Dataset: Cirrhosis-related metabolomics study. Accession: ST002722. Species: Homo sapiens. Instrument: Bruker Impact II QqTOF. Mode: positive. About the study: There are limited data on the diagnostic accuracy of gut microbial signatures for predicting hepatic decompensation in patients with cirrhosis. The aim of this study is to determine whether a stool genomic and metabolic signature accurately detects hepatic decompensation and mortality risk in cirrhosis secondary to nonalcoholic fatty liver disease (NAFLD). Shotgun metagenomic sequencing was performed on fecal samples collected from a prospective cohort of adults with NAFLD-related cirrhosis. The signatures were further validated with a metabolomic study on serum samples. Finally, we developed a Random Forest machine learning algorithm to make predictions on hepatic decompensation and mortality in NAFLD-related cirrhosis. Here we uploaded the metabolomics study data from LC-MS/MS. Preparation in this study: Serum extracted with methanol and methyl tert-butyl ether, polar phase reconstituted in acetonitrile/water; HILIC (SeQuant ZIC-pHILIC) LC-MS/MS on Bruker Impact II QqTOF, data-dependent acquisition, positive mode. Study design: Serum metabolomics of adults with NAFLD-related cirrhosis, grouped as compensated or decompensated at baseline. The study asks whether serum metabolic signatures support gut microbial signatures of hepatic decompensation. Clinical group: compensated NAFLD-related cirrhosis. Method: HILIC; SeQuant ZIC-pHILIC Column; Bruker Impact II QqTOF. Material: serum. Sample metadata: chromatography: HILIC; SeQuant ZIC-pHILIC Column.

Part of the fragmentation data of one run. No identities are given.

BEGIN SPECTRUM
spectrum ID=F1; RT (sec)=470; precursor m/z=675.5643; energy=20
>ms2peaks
mz:184.074 int:999
END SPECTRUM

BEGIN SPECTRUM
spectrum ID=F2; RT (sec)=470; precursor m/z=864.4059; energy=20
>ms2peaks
mz:418.193 int:71
mz:489.230 int:75
mz:576.265 int:142
mz:633.284 int:56
mz:864.409 int:999
END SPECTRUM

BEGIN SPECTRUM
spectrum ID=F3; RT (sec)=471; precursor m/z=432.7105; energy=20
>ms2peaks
mz:119.085 int:999
END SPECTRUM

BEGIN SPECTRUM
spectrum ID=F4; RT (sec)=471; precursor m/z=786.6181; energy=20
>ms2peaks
mz:184.074 int:999
mz:783.576 int:114
mz:784.588 int:759
END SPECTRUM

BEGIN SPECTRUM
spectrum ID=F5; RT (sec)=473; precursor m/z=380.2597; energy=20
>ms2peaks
mz:264.269 int:999
mz:265.270 int:164
END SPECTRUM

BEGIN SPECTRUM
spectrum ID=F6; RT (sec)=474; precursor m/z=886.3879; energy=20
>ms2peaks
mz:886.398 int:999
END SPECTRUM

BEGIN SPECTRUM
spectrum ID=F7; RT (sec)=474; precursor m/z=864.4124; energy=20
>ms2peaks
mz:418.192 int:49
mz:447.224 int:21
mz:489.231 int:63
mz:576.270 int:62
mz:577.268 int:32
mz:602.314 int:18
mz:633.284 int:40
mz:690.308 int:42
mz:691.309 int:17
mz:747.333 int:39
mz:846.402 int:25
mz:864.409 int:999
END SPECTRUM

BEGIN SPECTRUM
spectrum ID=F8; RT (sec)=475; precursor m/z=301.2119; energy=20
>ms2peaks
mz:158.118 int:999
END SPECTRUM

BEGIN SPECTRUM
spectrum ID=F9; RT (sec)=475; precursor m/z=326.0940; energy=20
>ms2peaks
mz:166.087 int:999
END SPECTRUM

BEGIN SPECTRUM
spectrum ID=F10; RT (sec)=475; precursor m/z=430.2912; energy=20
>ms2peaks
mz:144.103 int:999
mz:287.197 int:733
END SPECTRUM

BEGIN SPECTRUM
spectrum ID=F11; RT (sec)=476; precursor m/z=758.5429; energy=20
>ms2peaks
mz:184.074 int:999
mz:185.078 int:71
mz:756.555 int:58
END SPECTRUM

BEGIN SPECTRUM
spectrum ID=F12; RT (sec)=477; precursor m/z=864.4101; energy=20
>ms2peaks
mz:376.185 int:18
mz:418.194 int:73
mz:419.195 int:16
mz:447.225 int:31
mz:489.232 int:55
mz:576.269 int:81
mz:577.270 int:19
mz:602.316 int:23
mz:633.287 int:30
mz:634.286 int:13
mz:690.304 int:46
mz:691.319 int:14
mz:747.335 int:43
mz:748.337 int:14
mz:846.401 int:21
mz:864.409 int:999
END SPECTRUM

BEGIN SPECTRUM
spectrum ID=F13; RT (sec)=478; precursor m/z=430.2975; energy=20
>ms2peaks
mz:144.102 int:999
mz:287.197 int:823
END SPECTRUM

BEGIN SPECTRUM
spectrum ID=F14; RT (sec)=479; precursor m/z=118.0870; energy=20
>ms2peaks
mz:118.087 int:999
END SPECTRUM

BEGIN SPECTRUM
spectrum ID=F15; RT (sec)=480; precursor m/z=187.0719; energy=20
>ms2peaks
mz:84.044 int:999
END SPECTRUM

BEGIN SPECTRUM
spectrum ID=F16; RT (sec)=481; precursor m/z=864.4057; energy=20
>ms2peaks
mz:376.187 int:19
mz:418.192 int:79
mz:447.227 int:25
mz:489.233 int:63
mz:576.266 int:81
mz:577.269 int:25
mz:602.316 int:17
mz:633.289 int:36
mz:634.295 int:13
mz:690.307 int:49
mz:691.313 int:18
mz:747.333 int:36
mz:748.328 int:14
mz:846.395 int:25
mz:847.403 int:17
mz:864.410 int:999
END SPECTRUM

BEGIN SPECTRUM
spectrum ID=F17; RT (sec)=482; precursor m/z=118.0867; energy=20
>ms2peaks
mz:118.087 int:999
END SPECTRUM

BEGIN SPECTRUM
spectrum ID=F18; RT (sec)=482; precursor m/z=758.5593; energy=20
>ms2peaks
mz:184.074 int:887
mz:185.078 int:48
mz:756.556 int:61
mz:758.571 int:999
END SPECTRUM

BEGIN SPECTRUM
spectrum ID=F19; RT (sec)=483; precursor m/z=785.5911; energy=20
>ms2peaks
mz:184.074 int:999
mz:185.077 int:85
mz:782.572 int:293
mz:783.571 int:321
mz:785.590 int:279
END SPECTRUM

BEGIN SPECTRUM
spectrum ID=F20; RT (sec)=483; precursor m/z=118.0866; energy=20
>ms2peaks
mz:118.087 int:999
END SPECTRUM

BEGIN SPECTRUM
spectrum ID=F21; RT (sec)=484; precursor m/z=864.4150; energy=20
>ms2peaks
mz:376.187 int:18
mz:418.192 int:65
mz:419.199 int:16
mz:447.224 int:35
mz:489.231 int:53
mz:576.267 int:93
mz:577.272 int:32
mz:633.291 int:25
mz:690.313 int:52
mz:747.331 int:38
mz:846.403 int:35
mz:864.410 int:999
END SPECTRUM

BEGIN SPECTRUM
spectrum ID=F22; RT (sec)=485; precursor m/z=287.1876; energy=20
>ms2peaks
mz:144.103 int:999
mz:145.106 int:65
END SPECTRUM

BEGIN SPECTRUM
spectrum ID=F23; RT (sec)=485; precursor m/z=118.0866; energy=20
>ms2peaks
mz:118.087 int:999
END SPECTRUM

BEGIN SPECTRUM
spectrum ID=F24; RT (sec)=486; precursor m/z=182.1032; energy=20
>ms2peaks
mz:69.034 int:999
END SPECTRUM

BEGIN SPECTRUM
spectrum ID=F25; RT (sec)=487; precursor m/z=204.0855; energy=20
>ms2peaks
mz:144.103 int:999
END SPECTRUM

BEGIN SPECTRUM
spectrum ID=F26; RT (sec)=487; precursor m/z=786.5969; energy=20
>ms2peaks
mz:184.074 int:999
mz:783.572 int:113
mz:784.582 int:567
mz:786.600 int:623
END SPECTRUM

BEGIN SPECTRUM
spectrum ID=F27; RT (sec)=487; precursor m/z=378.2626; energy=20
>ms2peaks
mz:118.087 int:690
mz:144.102 int:999
mz:235.166 int:162
mz:261.182 int:554
mz:262.254 int:167
mz:264.269 int:539
END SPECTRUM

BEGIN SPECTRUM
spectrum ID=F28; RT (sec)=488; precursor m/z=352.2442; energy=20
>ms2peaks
mz:118.087 int:999
mz:235.165 int:368
mz:236.167 int:60
END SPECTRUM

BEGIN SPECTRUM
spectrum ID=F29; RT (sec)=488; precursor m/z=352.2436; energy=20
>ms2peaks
mz:118.087 int:999
mz:119.091 int:65
mz:235.165 int:376
mz:236.169 int:51
END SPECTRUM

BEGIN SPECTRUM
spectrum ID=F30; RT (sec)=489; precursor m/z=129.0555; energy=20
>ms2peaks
mz:73.064 int:79
mz:84.081 int:999
END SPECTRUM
